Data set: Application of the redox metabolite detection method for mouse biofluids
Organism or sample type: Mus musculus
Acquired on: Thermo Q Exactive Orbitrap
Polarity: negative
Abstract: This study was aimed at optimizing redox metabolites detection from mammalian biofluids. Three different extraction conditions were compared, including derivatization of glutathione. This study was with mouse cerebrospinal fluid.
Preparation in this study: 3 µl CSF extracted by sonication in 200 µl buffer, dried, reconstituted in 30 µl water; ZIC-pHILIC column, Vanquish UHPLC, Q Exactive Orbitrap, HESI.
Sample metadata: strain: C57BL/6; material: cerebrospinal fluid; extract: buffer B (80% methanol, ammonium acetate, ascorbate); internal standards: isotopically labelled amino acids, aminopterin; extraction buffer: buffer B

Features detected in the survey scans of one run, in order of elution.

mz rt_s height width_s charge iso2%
186.041 181 1.4e5 26 - -
291.037 181 1.4e5 18 1 -
262.057 181 5.7e4 15 - -
285.026 181 3.1e4 10 - -
136.975 181 3.1e4 12 - -
232.047 181 2.9e4 17 - -
298.157 181 2.8e4 8 - -
259.010 181 2.3e4 6 - -
292.108 181 2.3e4 12 - -
165.056 181 2.2e4 15 - -
243.063 181 2.2e4 15 - -
173.119 181 2.2e4 6 - -
157.024 183 1.3e5 11 - -
142.051 183 8.7e4 15 - -
157.002 183 5.3e4 9 - -
167.047 183 3.8e4 18 - -
311.053 183 2.7e4 5 - -
130.993 183 2.7e4 12 - -
294.135 183 2.6e4 8 - -
201.114 183 2.4e4 27 - -
113.036 183 2.0e4 6 - -
212.076 183 1.9e4 8 - -
155.047 184 1.4e5 17 - -
224.084 184 3.9e4 9 - -
221.801 184 3.8e4 6 - -
144.976 184 3.3e4 8 - -
225.796 184 3.3e4 10 - -
146.926 184 3.2e4 12 - -
166.023 184 2.1e4 11 - -
158.046 184 2.0e4 6 - -
294.056 184 2.0e4 15 - -
138.942 184 2.0e4 9 - -
280.208 184 1.9e4 14 - -
95.980 186 1.8e5 72 - -
132.930 186 1.2e5 15 - -
223.799 186 5.6e4 12 - -
194.869 186 5.5e4 11 - -
214.833 186 5.5e4 14 - -
134.866 186 3.9e4 12 - -
119.050 186 2.8e4 51 - -
